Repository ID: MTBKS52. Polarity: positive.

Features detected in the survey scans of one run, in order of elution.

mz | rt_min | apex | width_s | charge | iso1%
256.906 | 14.62 | 8.1e0 | 6 | - | -
291.896 | 14.62 | 7.1e0 | 6 | - | -
928.249 | 14.62 | 6.1e0 | 4 | - | -
313.273 | 14.63 | 2.8e1 | 2 | - | -
125.971 | 14.63 | 5.1e0 | 4 | - | -
635.634 | 14.63 | 4.1e0 | 4 | - | -
103.958 | 14.63 | 4.1e0 | 6 | - | -
101.073 | 14.64 | 2.5e1 | 5 | - | -
156.993 | 14.64 | 1.2e1 | 5 | - | -
494.472 | 14.64 | 1.2e1 | 6 | - | -
522.501 | 14.65 | 7.1e0 | 3 | - | -
244.889 | 14.66 | 1.4e1 | 8 | - | -
367.631 | 14.66 | 5.1e0 | 5 | - | -
498.514 | 14.67 | 4.1e0 | 4 | - | -
593.589 | 14.68 | 4.1e0 | 3 | - | -
138.975 | 14.69 | 8.3e0 | 4 | - | -
490.452 | 14.69 | 6.1e0 | 4 | - | -
178.990 | 14.69 | 4.5e0 | 5 | - | -
160.980 | 14.69 | 4.1e0 | 4 | - | -
512.499 | 14.70 | 8.1e0 | 5 | - | -
660.640 | 14.70 | 8.1e0 | 4 | - | -
507.258 | 14.70 | 5.1e0 | 7 | - | -
186.982 | 14.71 | 3.1e1 | 7 | - | -
284.912 | 14.71 | 2.8e1 | 10 | - | -
144.988 | 14.71 | 1.4e1 | 5 | - | -
223.993 | 14.71 | 2.6e1 | 4 | - | -
270.101 | 14.72 | 2.0e1 | 7 | - | -
492.467 | 14.72 | 1.4e1 | 3 | - | -
590.561 | 14.72 | 8.5e0 | 5 | - | -
185.998 | 14.73 | 6.1e0 | 4 | - | -
443.336 | 14.73 | 5.1e0 | 3 | - | -
101.070 | 14.74 | 2.9e1 | 4 | - | -
101.012 | 14.74 | 1.3e1 | 7 | - | -
600.540 | 14.74 | 9.1e0 | 4 | - | -
539.195 | 14.75 | 2.0e1 | 6 | - | -
456.435 | 14.75 | 4.1e0 | 3 | - | -
125.966 | 14.76 | 7.1e0 | 5 | - | -
520.495 | 14.76 | 1.1e1 | 6 | - | -
256.912 | 14.77 | 1.1e1 | 5 | - | -
114.017 | 14.77 | 8.1e0 | 5 | - | -
526.445 | 14.77 | 7.9e0 | 3 | - | -
497.489 | 14.77 | 5.8e0 | 6 | - | -
313.280 | 14.78 | 3.6e1 | 9 | - | -
311.262 | 14.78 | 2.1e1 | 10 | - | -
158.963 | 14.78 | 1.0e1 | 4 | - | -
578.564 | 14.79 | 1.2e1 | 3 | - | -
125.976 | 14.79 | 6.1e0 | 5 | - | -
140.461 | 14.79 | 4.1e0 | 4 | - | -
607.605 | 14.80 | 7.1e0 | 3 | - | -
526.535 | 14.81 | 9.1e0 | 3 | - | -
639.144 | 14.82 | 1.7e1 | 6 | - | -
508.494 | 14.82 | 1.2e1 | 5 | - | -
618.602 | 14.82 | 8.1e0 | 5 | - | -
556.589 | 14.82 | 5.1e0 | 5 | - | -
142.992 | 14.82 | 2.4e1 | 8 | - | -
606.585 | 14.82 | 1.3e1 | 7 | - | -
313.276 | 14.83 | 2.0e1 | 6 | - | -
273.163 | 14.83 | 8.1e0 | 2 | - | -
145.958 | 14.84 | 2.7e1 | 18 | - | -
647.619 | 14.84 | 7.1e0 | 3 | - | -
495.453 | 14.84 | 6.1e0 | 3 | - | -
146.982 | 14.85 | 1.4e1 | 3 | - | -
540.549 | 14.86 | 1.3e1 | 4 | - | -
138.978 | 14.87 | 1.7e1 | 4 | - | -
546.512 | 14.87 | 1.1e1 | 8 | - | -
287.912 | 14.87 | 7.1e0 | 6 | - | -
251.185 | 14.87 | 5.1e0 | 5 | - | -
282.283 | 14.87 | 3.2e1 | 6 | - | -
541.191 | 14.87 | 1.9e1 | 4 | - | -
607.596 | 14.87 | 8.1e0 | 4 | - | -
443.334 | 14.87 | 6.1e0 | 3 | - | -
562.532 | 14.88 | 1.6e1 | 4 | - | -
534.496 | 14.89 | 1.9e1 | 5 | - | -
286.914 | 14.89 | 1.9e1 | 7 | - | -
256.907 | 14.89 | 1.4e1 | 5 | - | -
102.127 | 14.89 | 1.3e1 | 4 | - | -
247.873 | 14.90 | 9.1e0 | 3 | - | -
102.130 | 14.91 | 1.8e1 | 7 | - | -
117.961 | 14.91 | 1.4e1 | 5 | - | -
530.453 | 14.91 | 6.1e0 | 4 | - | -
592.575 | 14.92 | 1.5e1 | 5 | - | -
137.969 | 14.92 | 1.3e1 | 8 | - | -
590.563 | 14.92 | 1.3e1 | 4 | - | -
594.593 | 14.93 | 1.6e1 | 6 | - | -
536.520 | 14.93 | 1.4e1 | 4 | - | -
660.638 | 14.93 | 1.2e1 | 4 | 1 | 49
313.904 | 14.93 | 1.2e1 | 6 | - | -
468.452 | 14.93 | 1.0e1 | 6 | - | -
544.494 | 14.93 | 9.6e0 | 3 | - | -
547.518 | 14.93 | 7.1e0 | 5 | - | -
144.987 | 14.94 | 3.2e1 | 5 | - | -
522.506 | 14.94 | 1.8e1 | 3 | - | -
271.094 | 14.94 | 7.1e0 | 4 | - | -
601.538 | 14.94 | 6.1e0 | 6 | - | -
115.964 | 14.95 | 2.6e1 | 3 | - | -
606.590 | 14.95 | 1.6e1 | 2 | - | -
207.014 | 14.95 | 7.1e0 | 5 | - | -
539.199 | 14.96 | 2.2e1 | 4 | - | -
467.301 | 14.96 | 7.9e0 | 4 | - | -
113.959 | 14.97 | 1.0e1 | 3 | - | -
147.953 | 14.97 | 7.1e0 | 4 | - | -
101.010 | 14.98 | 2.5e1 | 8 | - | -
100.958 | 14.98 | 1.5e1 | 8 | - | -
579.561 | 14.98 | 1.1e1 | 6 | - | -
505.256 | 14.98 | 2.8e1 | 12 | - | -
114.014 | 14.98 | 2.3e1 | 8 | - | -
244.887 | 14.98 | 1.6e1 | 9 | - | -
630.598 | 14.98 | 1.2e1 | 4 | - | -
672.639 | 14.98 | 9.1e0 | 4 | - | -
144.980 | 14.99 | 3.1e1 | 5 | - | -
138.982 | 15.00 | 2.7e1 | 4 | - | -
496.499 | 15.00 | 1.6e1 | 4 | - | -
102.089 | 15.00 | 5.8e0 | 4 | - | -
610.622 | 15.01 | 1.5e1 | 4 | - | -
539.534 | 15.02 | 1.4e1 | 4 | - | -
142.992 | 15.03 | 3.2e1 | 10 | - | -
101.511 | 15.03 | 3.2e1 | 6 | - | -
138.976 | 15.03 | 2.3e1 | 6 | - | -
576.557 | 15.03 | 1.7e1 | 6 | - | -
645.601 | 15.03 | 1.5e1 | 5 | - | -
258.916 | 15.03 | 1.1e1 | 6 | - | -
224.996 | 15.03 | 8.1e0 | 7 | - | -
620.598 | 15.04 | 1.5e1 | 7 | - | -
111.976 | 15.04 | 1.3e1 | 3 | - | -
125.979 | 15.04 | 1.0e1 | 4 | - | -
447.246 | 15.04 | 2.7e1 | 2 | - | -
338.341 | 15.04 | 1.7e1 | 5 | - | -
183.960 | 15.04 | 1.1e1 | 7 | - | -
111.278 | 15.04 | 8.1e0 | 4 | - | -
291.883 | 15.04 | 6.6e0 | 4 | - | -
241.890 | 15.05 | 2.5e1 | 10 | - | -
110.019 | 15.05 | 2.4e1 | 30 | - | -
562.537 | 15.05 | 1.7e1 | 6 | - | -
522.508 | 15.05 | 1.7e1 | 3 | - | -
677.681 | 15.05 | 9.4e0 | 5 | - | -
508.481 | 15.06 | 2.3e1 | 11 | - | -
594.602 | 15.06 | 1.9e1 | 6 | - | -
568.572 | 15.06 | 1.6e1 | 5 | - | -
539.198 | 15.06 | 1.4e1 | 6 | - | -
567.571 | 15.06 | 1.3e1 | 5 | - | -
114.018 | 15.07 | 2.5e1 | 19 | - | -
101.969 | 15.07 | 1.5e1 | 5 | - | -
644.606 | 15.07 | 1.4e1 | 4 | - | -
504.450 | 15.07 | 1.1e1 | 5 | - | -
124.959 | 15.08 | 1.3e1 | 4 | - | -
470.471 | 15.08 | 1.0e1 | 8 | - | -
138.981 | 15.09 | 2.4e1 | 5 | - | -
447.258 | 15.09 | 2.3e1 | 4 | - | -
564.551 | 15.09 | 2.1e1 | 4 | - | -
715.181 | 15.09 | 9.7e0 | 3 | - | -
628.571 | 15.09 | 8.1e0 | 5 | - | -
505.262 | 15.09 | 2.1e1 | 6 | - | -
185.992 | 15.09 | 1.0e1 | 4 | - | -
102.511 | 15.09 | 9.1e0 | 5 | - | -
102.086 | 15.09 | 8.5e0 | 7 | - | -
114.073 | 15.09 | 6.1e0 | 3 | - | -
536.518 | 15.10 | 2.0e1 | 8 | - | -
113.969 | 15.10 | 1.7e1 | 3 | - | -
588.564 | 15.10 | 1.3e1 | 4 | - | -
112.452 | 15.10 | 5.1e0 | 6 | - | -
314.290 | 15.10 | 5.1e0 | 4 | - | -
526.533 | 15.11 | 1.6e1 | 4 | - | -
313.911 | 15.11 | 1.5e1 | 3 | - | -
676.669 | 15.11 | 1.2e1 | 5 | - | -
495.461 | 15.11 | 8.1e0 | 4 | - | -
487.384 | 15.11 | 7.1e0 | 6 | - | -
274.904 | 15.11 | 6.1e0 | 3 | - | -
286.913 | 15.12 | 2.6e1 | 7 | - | -
156.986 | 15.12 | 1.9e1 | 2 | - | -
590.574 | 15.12 | 1.9e1 | 11 | - | -
512.506 | 15.12 | 1.7e1 | 5 | - | -
618.600 | 15.12 | 1.5e1 | 5 | - | -
149.029 | 15.12 | 9.1e0 | 5 | - | -
663.660 | 15.12 | 9.1e0 | 5 | - | -
101.009 | 15.13 | 2.7e1 | 7 | - | -
117.961 | 15.14 | 2.5e1 | 5 | - | -
158.962 | 15.14 | 1.6e1 | 4 | - | -
602.565 | 15.14 | 1.3e1 | 3 | - | -
555.559 | 15.14 | 9.5e0 | 6 | - | -
592.572 | 15.15 | 2.1e1 | 5 | 1 | 62
927.241 | 15.15 | 1.2e1 | 4 | - | -
600.540 | 15.15 | 1.2e1 | 3 | - | -
631.574 | 15.15 | 1.1e1 | 4 | - | -
595.587 | 15.15 | 1.4e1 | 6 | - | -
182.196 | 15.15 | 1.3e1 | 4 | - | -
124.968 | 15.15 | 1.1e1 | 4 | - | -
522.499 | 15.16 | 2.3e1 | 4 | - | -
111.924 | 15.16 | 8.3e0 | 8 | - | -
703.559 | 15.16 | 6.1e0 | 4 | - | -
496.499 | 15.17 | 1.8e1 | 5 | - | -
113.965 | 15.17 | 1.2e1 | 5 | - | -
664.678 | 15.18 | 1.7e1 | 4 | - | -
111.282 | 15.18 | 1.1e1 | 7 | - | -
472.489 | 15.18 | 8.1e0 | 5 | - | -
540.557 | 15.19 | 2.0e1 | 10 | - | -
246.885 | 15.19 | 1.2e1 | 3 | - | -
313.272 | 15.20 | 2.7e1 | 9 | - | -
630.606 | 15.20 | 1.8e1 | 11 | - | -
100.962 | 15.20 | 1.7e1 | 3 | - | -
715.211 | 15.20 | 1.5e1 | 6 | - | -
